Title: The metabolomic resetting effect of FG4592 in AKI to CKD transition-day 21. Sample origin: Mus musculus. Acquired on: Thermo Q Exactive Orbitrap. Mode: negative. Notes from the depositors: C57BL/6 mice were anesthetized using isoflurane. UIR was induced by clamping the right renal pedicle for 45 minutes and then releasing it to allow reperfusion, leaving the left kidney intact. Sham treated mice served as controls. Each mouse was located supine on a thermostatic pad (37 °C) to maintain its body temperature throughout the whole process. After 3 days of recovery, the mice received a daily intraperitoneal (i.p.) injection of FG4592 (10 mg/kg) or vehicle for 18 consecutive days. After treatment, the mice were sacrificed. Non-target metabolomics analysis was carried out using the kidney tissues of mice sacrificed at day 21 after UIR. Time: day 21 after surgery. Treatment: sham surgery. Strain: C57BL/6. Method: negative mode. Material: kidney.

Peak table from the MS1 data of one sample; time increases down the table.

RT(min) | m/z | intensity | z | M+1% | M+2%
13.74 | 295.228 | 3.2e5 | - | - | -
13.74 | 359.296 | 2.7e5 | 1 | 31 | -
13.74 | 357.123 | 2.7e5 | - | - | -
13.74 | 311.118 | 1.5e5 | - | - | -
13.74 | 133.998 | 1.4e5 | - | - | -
13.74 | 211.061 | 9.4e4 | - | - | -
13.74 | 115.058 | 8.4e4 | - | - | -
13.74 | 716.416 | 8.1e4 | - | - | -
13.74 | 810.567 | 7.8e4 | - | - | -
13.74 | 173.117 | 6.9e4 | - | - | -
13.74 | 519.177 | 6.4e4 | - | - | -
13.74 | 317.249 | 5.8e4 | - | - | -
13.77 | 418.297 | 5.9e5 | - | - | -
13.77 | 315.197 | 2.6e5 | - | - | -
13.77 | 350.271 | 2.3e5 | - | - | -
13.77 | 847.592 | 1.5e5 | - | - | -
13.77 | 159.029 | 1.1e5 | - | - | -
13.77 | 590.348 | 8.6e4 | - | - | -
13.77 | 457.141 | 8.0e4 | - | - | -
13.77 | 118.931 | 6.0e4 | - | - | -
13.77 | 871.591 | 5.0e4 | - | - | -
13.80 | 351.185 | 4.4e5 | 1 | 18 | -
13.80 | 481.333 | 3.7e5 | 1 | 25 | -
13.80 | 374.271 | 3.5e5 | - | - | -
13.80 | 267.233 | 1.6e5 | - | - | -
13.80 | 887.588 | 9.1e4 | - | - | -
13.80 | 503.146 | 7.8e4 | - | - | -
13.80 | 99.007 | 7.2e4 | - | - | -
13.82 | 148.043 | 5.4e5 | - | - | -
13.82 | 125.928 | 5.0e5 | - | - | -
13.82 | 118.003 | 2.5e5 | - | - | -
13.82 | 92.672 | 1.5e5 | - | - | -
13.82 | 836.582 | 1.4e5 | - | - | -
13.82 | 232.925 | 1.3e5 | - | - | -
13.82 | 95.024 | 1.1e5 | - | - | -
13.82 | 463.096 | 9.6e4 | - | - | -
13.82 | 832.572 | 8.8e4 | - | - | -
13.82 | 184.061 | 7.2e4 | - | - | -
13.82 | 675.489 | 7.2e4 | - | - | -
13.82 | 782.499 | 6.4e4 | - | - | -
13.82 | 145.998 | 5.5e4 | - | - | -
13.82 | 831.662 | 4.8e4 | - | - | -
13.85 | 742.542 | 3.8e5 | - | - | -
13.85 | 249.150 | 2.4e5 | - | - | -
13.85 | 656.321 | 2.3e5 | 1 | 40 | -
13.85 | 562.316 | 1.9e5 | - | - | -
13.85 | 509.102 | 1.6e5 | - | - | -
13.85 | 142.086 | 1.6e5 | - | - | -
13.85 | 857.678 | 1.4e5 | - | - | -
13.85 | 554.348 | 1.3e5 | - | - | -
13.85 | 151.998 | 1.1e5 | - | - | -
13.85 | 149.987 | 1.1e5 | - | - | -
13.85 | 604.364 | 7.0e4 | - | - | -
13.85 | 796.515 | 6.9e4 | - | - | -
13.85 | 305.241 | 6.4e4 | - | - | -
13.85 | 575.185 | 6.0e4 | - | - | -
13.85 | 171.019 | 5.3e4 | - | - | -
13.87 | 165.934 | 3.0e5 | - | - | -
13.87 | 516.319 | 2.8e5 | - | - | -
13.87 | 110.006 | 1.8e5 | - | - | -
13.87 | 299.260 | 1.6e5 | - | - | -
13.87 | 233.155 | 1.5e5 | - | - | -
13.87 | 208.097 | 1.4e5 | - | - | -
13.87 | 146.024 | 1.2e5 | - | - | -
13.87 | 351.255 | 1.2e5 | - | - | -
13.87 | 886.585 | 1.1e5 | - | - | -
13.87 | 653.163 | 1.1e5 | 1 | 48 | -
13.87 | 284.268 | 9.3e4 | - | - | -
13.87 | 800.547 | 8.5e4 | - | - | -
13.87 | 695.467 | 7.8e4 | - | - | -
13.87 | 404.129 | 7.6e4 | - | - | -
13.87 | 450.316 | 7.2e4 | - | - | -
13.87 | 758.536 | 6.3e4 | - | - | -
13.87 | 169.015 | 5.6e4 | - | - | -
13.90 | 632.322 | 4.0e5 | - | - | -
13.90 | 507.316 | 3.3e5 | - | - | -
13.90 | 151.014 | 2.3e5 | - | - | -
13.90 | 431.317 | 2.0e5 | - | - | -
13.90 | 861.572 | 1.8e5 | - | - | -
13.90 | 139.014 | 1.4e5 | - | - | -
13.90 | 745.552 | 1.3e5 | - | - | -
13.90 | 405.305 | 1.3e5 | - | - | -
13.90 | 437.268 | 1.2e5 | - | - | -
13.90 | 135.019 | 1.1e5 | - | - | -
13.90 | 327.234 | 1.1e5 | - | - | -
13.90 | 392.256 | 1.0e5 | - | - | -
13.90 | 493.359 | 9.8e4 | - | - | -
13.90 | 792.547 | 9.1e4 | - | - | -
13.90 | 150.000 | 9.0e4 | - | - | -
13.90 | 118.015 | 9.0e4 | - | - | -
13.90 | 784.515 | 8.8e4 | - | - | -
13.90 | 196.984 | 6.9e4 | - | - | -
13.90 | 760.514 | 6.0e4 | - | - | -
13.90 | 110.035 | 5.5e4 | - | - | -
13.90 | 523.332 | 5.3e4 | - | - | -
13.93 | 816.542 | 5.4e5 | 1 | 51 | -
13.93 | 803.566 | 4.9e5 | 1 | 62 | -
13.93 | 293.213 | 2.8e5 | - | - | -
13.93 | 157.918 | 2.1e5 | - | - | -
13.93 | 150.990 | 1.7e5 | - | - | -
13.93 | 291.197 | 1.2e5 | - | - | -
13.93 | 639.202 | 9.0e4 | - | - | -
13.93 | 256.237 | 8.7e4 | - | - | -
13.93 | 586.328 | 8.3e4 | - | - | -
13.93 | 868.572 | 8.2e4 | 1 | 80 | -
13.93 | 377.249 | 7.8e4 | - | - | -
13.93 | 455.354 | 7.6e4 | - | - | -
13.93 | 114.018 | 7.3e4 | - | - | -
13.93 | 178.087 | 7.0e4 | - | - | -
13.93 | 834.568 | 6.8e4 | - | - | -
13.93 | 403.307 | 5.8e4 | - | - | -
13.93 | 189.041 | 5.6e4 | - | - | -
13.93 | 192.102 | 5.5e4 | - | - | -
13.95 | 327.113 | 4.4e5 | - | - | -
13.95 | 671.468 | 3.9e5 | - | - | -
13.95 | 853.581 | 3.0e5 | 1 | 43 | -
13.95 | 842.558 | 3.0e5 | 1 | 63 | -
13.95 | 449.313 | 2.4e5 | - | - | -
13.95 | 494.327 | 1.9e5 | 1 | 36 | -
13.95 | 339.233 | 1.5e5 | - | - | -
13.95 | 808.515 | 1.2e5 | 1 | 54 | -
13.95 | 831.597 | 9.3e4 | - | - | -
13.95 | 155.045 | 9.2e4 | - | - | -
13.95 | 875.566 | 9.1e4 | - | - | -
13.95 | 870.625 | 8.6e4 | - | - | -
13.95 | 269.034 | 8.1e4 | - | - | -
13.95 | 769.552 | 7.5e4 | - | - | -
13.95 | 621.191 | 6.7e4 | - | - | -
13.95 | 369.241 | 6.0e4 | - | - | -
13.95 | 848.595 | 5.8e4 | - | - | -
13.95 | 127.050 | 4.9e4 | - | - | -
13.98 | 323.223 | 6.1e5 | - | - | -
13.98 | 569.338 | 4.8e5 | 1 | 40 | 18
13.98 | 818.557 | 2.7e5 | 1 | 57 | -
13.98 | 279.233 | 2.6e5 | 1 | 28 | -
13.98 | 303.233 | 2.3e5 | - | - | -
13.98 | 102.055 | 1.8e5 | - | - | -
13.98 | 109.998 | 1.7e5 | - | - | -
13.98 | 456.254 | 1.7e5 | - | - | -
13.98 | 561.224 | 1.5e5 | - | - | -
13.98 | 327.218 | 1.4e5 | - | - | -
13.98 | 870.587 | 1.2e5 | - | - | -
13.98 | 409.246 | 1.0e5 | - | - | -
13.98 | 149.988 | 9.5e4 | - | - | -
13.98 | 683.425 | 9.3e4 | - | - | -
13.98 | 118.040 | 8.0e4 | - | - | -
13.98 | 353.980 | 7.2e4 | - | - | -
13.98 | 898.701 | 6.7e4 | - | - | -
13.98 | 836.540 | 6.4e4 | - | - | -
13.98 | 293.177 | 5.9e4 | - | - | -
14.00 | 106.003 | 2.8e5 | - | - | -
14.00 | 699.498 | 2.3e5 | - | - | -
14.00 | 443.248 | 2.2e5 | - | - | -
14.00 | 147.029 | 1.8e5 | - | - | -
14.00 | 743.545 | 1.7e5 | - | - | -
14.00 | 393.269 | 1.6e5 | - | - | -
14.00 | 652.385 | 1.6e5 | - | - | -
14.00 | 669.452 | 1.4e5 | - | - | -
14.00 | 805.581 | 1.4e5 | - | - | -
14.00 | 216.853 | 1.3e5 | - | - | -
14.00 | 349.242 | 1.2e5 | - | - | -
14.00 | 91.842 | 1.0e5 | - | - | -
14.00 | 579.331 | 9.9e4 | - | - | -
14.00 | 157.086 | 8.3e4 | - | - | -
14.00 | 809.555 | 7.4e4 | - | - | -
14.00 | 133.049 | 5.6e4 | - | - | -
14.00 | 127.039 | 5.5e4 | - | - | -
14.03 | 92.673 | 2.0e5 | - | - | -
